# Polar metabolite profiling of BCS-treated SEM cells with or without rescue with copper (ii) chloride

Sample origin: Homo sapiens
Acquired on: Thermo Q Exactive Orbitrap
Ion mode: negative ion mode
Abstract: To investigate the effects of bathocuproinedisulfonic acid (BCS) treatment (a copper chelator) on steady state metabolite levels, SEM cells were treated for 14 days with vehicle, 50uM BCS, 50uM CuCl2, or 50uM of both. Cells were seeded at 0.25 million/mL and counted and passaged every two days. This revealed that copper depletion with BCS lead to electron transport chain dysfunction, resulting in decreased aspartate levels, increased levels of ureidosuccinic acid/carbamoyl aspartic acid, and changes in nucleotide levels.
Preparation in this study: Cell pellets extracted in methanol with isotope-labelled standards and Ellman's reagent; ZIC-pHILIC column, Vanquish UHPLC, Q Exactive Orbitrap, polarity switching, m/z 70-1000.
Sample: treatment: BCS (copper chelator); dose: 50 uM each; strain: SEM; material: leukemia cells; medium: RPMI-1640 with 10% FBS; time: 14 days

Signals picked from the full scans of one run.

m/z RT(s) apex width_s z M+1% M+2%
147.020 202 3.0e5 79 - - -
207.030 202 2.4e5 12 - - -
143.035 202 1.7e5 39 - - -
400.949 202 1.6e5 19 - - -
574.919 202 1.5e5 6 - - -
370.930 202 1.5e5 11 - - -
184.894 202 1.1e5 7 - - -
94.990 202 1.1e5 6 - - -
161.046 202 1.0e5 9 - - -
552.934 204 7.7e5 12 - - -
458.977 204 1.7e5 25 - - -
382.973 204 6.8e5 25 - - -
192.030 204 5.3e5 29 - - -
135.030 204 5.1e5 13 - - -
150.989 204 3.9e5 12 - - -
426.694 204 3.8e5 5 - - -
213.041 204 3.2e5 27 - - -
184.969 204 2.8e5 9 - - -
253.035 204 2.1e5 12 - - -
94.996 204 2.1e5 9 - - -
294.982 204 1.4e5 9 - - -
89.024 205 1.1e6 19 - - -
886.860 205 8.4e5 19 - - -
185.112 205 4.1e5 102 - - -
877.872 205 3.8e5 18 1 74 -
153.988 205 3.0e5 12 - - -
154.015 205 2.6e5 25 - - -
177.997 205 2.3e5 16 - - -
170.980 205 2.1e5 6 - - -
239.020 205 1.9e5 14 - - -
526.861 205 1.6e5 12 - - -
554.934 205 1.6e5 12 - - -
194.989 205 1.5e5 6 - - -
262.962 205 1.5e5 9 - - -
450.915 205 1.5e5 19 - - -
168.999 207 1.2e6 15 - - -
87.045 207 6.5e5 108 - - -
220.179 207 4.3e5 7 - - -
96.977 207 3.3e5 58 - - -
140.989 207 2.4e5 13 - - -
124.012 207 2.3e5 12 - - -
244.986 207 2.1e5 5 - - -
149.010 207 2.1e5 6 - - -
638.029 207 2.0e5 15 - - -
404.930 207 1.6e5 18 - - -
187.098 207 1.5e5 6 - - -
307.961 207 1.3e5 6 - - -
426.842 208 2.5e5 11 - - -
426.898 208 7.2e5 19 - - -
251.020 208 6.6e5 12 - - -
169.988 208 2.5e5 18 - - -
375.939 208 2.3e5 10 - - -
363.109 208 2.2e5 32 - - -
858.883 208 2.0e5 9 - - -
243.051 208 2.0e5 4 - - -
167.005 208 1.4e5 6 - - -
166.051 208 1.3e5 10 - - -
152.971 210 1.8e6 32 - - -
876.870 210 8.7e5 20 - - -
367.971 210 4.5e5 22 - - -
431.258 210 2.3e5 10 - - -
494.970 210 2.0e5 15 - - -
414.919 210 1.9e5 26 - - -
307.046 210 1.4e5 14 - - -
429.169 210 1.2e5 7 - - -
426.877 211 1.7e6 35 - - -
426.691 211 4.4e5 4 1 22 -
427.032 211 3.0e5 19 - - -
428.872 211 2.2e5 7 - - -
428.886 211 1.5e5 7 - - -
168.966 211 5.6e5 28 - - -
282.008 211 2.7e5 7 - - -
109.041 211 2.5e5 16 - - -
344.979 211 2.4e5 10 - - -
185.028 211 2.1e5 19 - - -
426.913 213 1.7e6 13 - - -
426.976 213 8.1e5 20 - - -
520.963 213 4.5e5 14 - - -
248.973 213 4.4e5 11 - - -
172.954 213 4.2e5 7 - - -
99.056 213 4.1e5 10 - - -
123.056 213 3.9e5 10 - - -
143.966 213 3.5e5 18 - - -
83.991 213 2.9e5 6 - - -
106.996 213 2.8e5 9 - - -
106.736 214 5.9e5 26 - - -
216.933 214 4.5e5 26 - - -
76.012 214 3.7e5 22 - - -
263.954 214 2.6e5 9 - - -
308.960 214 2.5e5 13 - - -
371.065 214 2.2e5 4 - - -
250.145 214 1.9e5 8 - - -
392.986 215 8.9e5 40 - - -
426.707 216 6.7e5 15 - - -
101.024 216 6.5e5 16 - - -
109.983 216 4.6e5 10 - - -
73.029 216 4.0e5 13 - - -
230.962 216 4.0e5 9 - - -
108.975 216 3.9e5 18 - - -
187.948 216 3.6e5 10 - - -
175.025 216 3.1e5 12 - - -
143.958 216 3.0e5 7 - - -
431.251 216 2.8e5 11 - - -
151.963 217 1.2e6 31 - - -
113.960 217 6.6e5 19 - - -
184.970 217 4.5e5 13 - - -
426.985 218 1.5e6 22 - - -
427.015 218 6.3e5 19 - - -
431.933 218 3.6e5 16 - - -
340.954 219 1.9e6 31 - - -
127.971 219 8.3e5 28 - - -
199.948 219 6.2e5 20 - - -
81.046 219 6.0e5 110 - - -
221.009 219 5.5e5 15 - - -
187.960 219 5.2e5 13 - - -
91.438 219 4.1e5 12 - - -
384.943 219 3.7e5 18 - - -
167.958 219 3.7e5 12 - - -
127.968 219 3.1e5 12 - - -
426.890 220 1.5e6 26 - - -
262.984 220 3.2e5 7 - - -
230.947 220 1.7e6 35 - - -
155.963 220 9.0e5 18 - - -
141.955 220 8.3e5 22 - - -
430.940 220 7.8e5 15 - - -
139.981 220 3.6e5 13 - - -
264.160 220 2.7e5 7 - - -
339.961 221 1.9e6 31 - - -
185.960 221 9.3e5 22 - - -
844.898 221 8.4e5 12 - - -
260.923 221 6.1e5 32 - - -
111.986 221 6.1e5 9 - - -
139.963 223 5.8e5 25 - - -
383.950 223 5.7e5 18 - - -
154.966 223 5.2e5 9 - - -
76.970 223 3.9e5 6 - - -
212.965 224 1.5e6 34 - - -
92.014 224 1.1e6 7 - - -
167.988 224 8.3e5 7 - - -
302.966 226 6.4e5 12 - - -
134.007 227 1.4e6 7 - - -
199.991 227 1.3e6 7 - - -
170.991 227 1.1e6 6 - - -
156.966 227 1.1e6 28 - - -
275.013 229 9.8e5 13 - - -
214.995 229 9.5e5 4 - - -
212.017 229 5.6e5 6 - - -
138.968 230 1.9e6 23 - - -
120.999 230 1.6e6 13 - - -
416.946 230 1.5e6 6 - - -
233.977 230 1.2e6 7 - - -
231.954 230 9.3e5 13 - - -
812.923 232 1.6e6 19 - - -
206.990 232 1.2e6 6 - - -
138.991 233 1.4e6 7 - - -
398.804 233 1.4e6 17 - - -
200.956 233 1.4e6 32 - - -
228.008 233 9.7e5 12 - - -
153.988 235 1.5e6 6 - - -
396.175 235 1.1e6 6 - - -
184.023 236 1.8e6 6 - - -
106.996 236 1.7e6 15 - - -
395.995 236 1.5e6 6 - - -
176.984 236 9.9e5 6 - - -
391.179 238 1.7e6 17 - - -
126.986 238 1.5e6 20 - - -
212.018 239 1.8e6 10 - - -
167.005 239 1.5e6 19 - - -
148.994 242 1.6e6 7 - - -
120.999 242 1.5e6 7 - - -
88.107 243 1.3e6 19 - - -
398.809 246 1.4e6 5 - - -
430.934 246 1.2e6 13 - - -
198.986 246 1.9e6 13 - - -
208.974 246 1.8e6 13 - - -
159.985 246 1.4e6 6 - - -
303.957 249 8.4e5 12 - - -
138.942 251 1.6e6 12 - - -
229.974 251 1.4e6 6 - - -
258.025 252 1.7e6 19 - - -
148.994 252 1.8e6 12 - - -
398.799 255 1.5e6 13 - - -
78.906 255 1.2e6 16 - - -
273.965 258 5.8e5 7 - - -
275.013 258 1.7e6 5 - - -
395.757 258 1.4e6 6 - - -
398.808 259 1.9e6 6 - - -
307.127 259 1.2e6 4 - - -
259.949 263 8.3e5 7 - - -
258.873 265 1.7e6 5 - - -
261.194 266 1.2e6 7 - - -
275.013 267 1.6e6 9 - - -
78.906 267 1.2e6 6 - - -
263.972 271 1.8e6 34 - - -
198.986 271 1.8e6 10 - - -
241.974 274 1.9e6 5 - - -
236.969 277 1.3e6 4 - - -
335.016 280 1.3e6 10 - - -
289.953 281 1.8e6 11 - - -
78.906 281 1.6e6 6 - - -
353.974 284 1.7e6 9 - - -
335.016 288 1.4e6 6 - - -
126.986 290 1.8e6 6 - - -
306.842 291 1.7e6 5 - - -
258.874 294 1.4e6 6 - - -
391.175 296 1.7e6 5 - - -
236.969 302 1.7e6 10 - - -
78.906 306 1.8e6 10 - - -
275.013 309 1.4e6 8 - - -
255.976 315 1.5e6 10 - - -
303.958 316 1.3e6 7 - - -
306.842 316 1.5e6 6 - - -
88.218 318 1.4e6 6 - - -
350.953 319 1.2e6 7 - - -
229.974 319 1.7e6 6 - - -
391.176 321 1.8e6 5 - - -
260.007 322 1.9e6 5 - - -
108.003 323 1.9e6 9 - - -
236.969 325 1.8e6 3 - - -
217.982 326 1.9e6 6 - - -
335.016 329 1.3e6 6 - - -
273.964 330 6.8e5 6 - - -
78.906 337 1.9e6 29 - - -
247.977 337 1.5e6 11 - - -
88.218 338 1.8e6 7 - - -
350.954 341 1.4e6 12 - - -
303.957 341 1.3e6 7 - - -
395.757 342 1.8e6 8 - - -
151.994 342 1.7e6 6 - - -
273.965 346 7.3e5 6 - - -
396.175 348 1.9e6 7 - - -
140.990 348 1.7e6 6 - - -
154.047 348 1.6e6 7 - - -
307.128 350 1.8e6 3 - - -
154.997 353 1.9e6 4 - - -
416.947 353 1.1e6 47 - - -
395.049 354 1.3e6 6 - - -
123.015 354 1.8e6 23 - - -
274.000 354 1.8e6 18 - - -
395.756 354 6.1e5 7 - - -
306.841 354 6.0e5 6 - - -
71.014 355 5.8e5 15 - - -
391.180 357 7.2e5 15 - - -
152.985 357 7.1e5 21 - - -
258.098 357 5.6e5 4 - - -
122.025 357 5.4e5 9 - - -
379.978 358 1.6e6 24 - - -
80.965 358 1.5e6 10 - - -
378.970 358 7.5e5 12 - - -
381.989 360 5.1e5 12 - - -
306.967 360 8.7e5 7 - - -
262.988 360 6.8e5 8 - - -
395.186 361 1.2e6 6 - - -
168.008 361 4.7e5 21 - - -
166.054 363 1.1e6 50 - - -
813.927 363 9.2e5 32 - - -
215.995 363 4.2e5 9 - - -
286.920 364 7.1e5 9 - - -
776.963 364 6.4e5 22 - - -
154.996 364 5.5e5 9 - - -
199.991 364 4.7e5 21 - - -
111.994 364 4.0e5 6 - - -
244.008 365 1.6e5 9 - - -
283.264 366 9.2e5 28 - - -
220.179 366 5.9e5 7 - - -
165.997 366 5.8e5 32 - - -
227.202 366 4.5e5 15 - - -
398.800 366 4.1e5 8 - - -
153.946 366 3.0e5 7 - - -
256.237 367 4.2e5 55 - - -
84.332 367 4.1e5 10 - - -
264.161 367 3.8e5 16 - - -
243.990 367 3.6e5 10 - - -
88.107 367 3.2e5 10 - - -
101.024 369 2.4e5 10 - - -
814.923 370 5.2e5 22 - - -
106.996 370 4.4e5 19 - - -
139.005 370 4.4e5 46 - - -
156.001 370 3.2e5 7 - - -
257.874 370 2.6e5 7 - - -
343.968 370 2.4e5 12 - - -
161.036 370 2.2e5 7 - - -
395.762 370 1.7e5 10 - - -
625.952 372 1.1e6 37 - - -
136.040 372 2.0e5 7 - - -
395.051 373 5.1e5 13 - - -
394.867 373 2.4e5 6 - - -
395.941 373 4.5e5 7 - - -
90.028 373 4.0e5 13 - - -
277.145 373 2.8e5 6 - - -
396.039 373 2.7e5 25 - - -
795.942 373 2.5e5 10 - - -
137.036 373 2.1e5 16 - - -
350.004 373 2.1e5 3 - - -
172.958 373 2.0e5 6 - - -
201.002 373 1.9e5 6 - - -
294.179 374 2.1e5 17 - - -
212.002 375 3.0e5 46 - - -
242.176 375 2.4e5 16 - - -
73.029 375 2.2e5 12 - - -
344.980 375 1.5e5 16 - - -
246.006 375 1.4e5 10 - - -
281.248 375 1.3e5 4 - - -
84.444 376 2.1e5 13 - - -
229.977 376 2.1e5 18 - - -
275.996 376 1.5e5 11 - - -
426.938 377 1.8e6 57 1 17 12
395.181 377 6.6e5 7 - - -
115.040 377 5.1e5 120 - - -
122.025 377 3.7e5 38 - - -
139.998 377 3.5e5 15 - - -
834.905 377 3.0e5 7 - - -
144.111 377 2.4e5 9 - - -
165.020 377 2.4e5 18 - - -
71.014 377 2.3e5 28 - - -
278.011 377 2.2e5 6 - - -
258.094 377 1.8e5 6 - - -
205.160 377 1.4e5 7 - - -
165.993 377 1.4e5 6 - - -
394.766 379 5.5e5 13 - - -
154.995 379 2.7e5 10 - - -
163.077 379 2.5e5 9 - - -
417.950 379 2.1e5 14 - - -
213.041 379 2.0e5 13 - - -
322.981 379 1.7e5 9 - - -
153.946 379 1.6e5 18 - - -
494.891 379 1.6e5 6 - - -
243.990 379 1.5e5 15 - - -
306.843 379 1.4e5 12 - - -
232.007 379 1.3e5 6 - - -
163.025 379 1.3e5 10 - - -
143.108 380 1.4e6 46 - - -
128.035 380 9.7e5 35 - - -
129.092 380 5.6e5 121 - - -
288.917 380 2.7e5 37 - - -
230.986 380 2.3e5 12 - - -
197.996 380 2.3e5 7 - - -
432.922 380 1.7e5 10 - - -
80.779 380 1.6e5 6 - - -
305.970 380 1.1e5 3 - - -
124.023 380 1.0e5 6 - - -
101.061 382 5.1e5 130 - - -
88.107 382 1.5e5 10 - - -
627.951 383 1.6e5 15 - - -
169.098 383 1.5e5 7 - - -
277.944 383 1.4e5 10 - - -
782.950 383 1.4e5 9 - - -
236.106 383 1.4e5 10 - - -
568.984 383 1.2e5 4 - - -
391.176 385 1.5e5 9 - - -
185.155 385 2.9e5 44 - - -
135.030 385 2.9e5 31 - - -
185.112 385 2.2e5 32 - - -
280.983 385 2.1e5 43 - - -
95.014 385 1.8e5 9 - - -
167.994 385 1.4e5 7 - - -
330.980 385 1.3e5 30 - - -
494.971 385 1.3e5 9 - - -
121.029 386 1.3e6 40 - - -
261.061 386 2.7e5 7 - - -
281.248 386 1.8e5 9 - - -
131.035 386 1.5e5 7 - - -
239.060 386 1.4e5 27 - - -
139.040 386 1.2e5 6 - - -
241.021 386 1.2e5 4 - - -
362.809 387 1.2e5 10 - - -
154.058 388 1.2e6 19 - - -
761.972 388 1.2e6 41 1 29 -
348.996 388 7.7e5 67 - - -
199.171 388 6.6e5 123 - - -
171.103 388 4.4e5 129 - - -
143.071 388 2.7e5 47 - - -
834.904 388 2.6e5 9 - - -
329.052 388 1.6e5 15 - - -
297.047 388 1.1e5 7 - - -
269.249 388 1.1e5 12 - - -
84.554 388 1.0e5 13 - - -
84.333 389 8.4e5 43 - - -
203.083 389 8.2e5 15 - - -
148.044 389 5.1e5 18 - - -
157.087 389 2.8e5 24 - - -
84.444 389 2.5e5 16 - - -
213.982 389 1.9e5 31 - - -
198.061 389 1.1e5 15 - - -
245.039 389 1.0e5 6 - - -
335.060 390 1.0e5 28 - - -
780.953 391 9.1e5 40 - - -
80.780 391 4.4e5 4 - - -
259.046 391 1.6e5 24 - - -
88.004 391 1.6e5 24 - - -
137.024 391 1.3e5 15 - - -
177.092 391 1.3e5 10 - - -
353.018 391 1.2e5 6 - - -
80.891 391 1.0e5 10 - - -
368.011 392 5.6e5 53 - - -
111.009 392 5.8e5 24 - - -
295.885 392 1.5e5 37 - - -
99.007 392 1.3e5 10 - - -
391.183 392 1.2e5 13 - - -
199.098 392 1.0e5 6 - - -
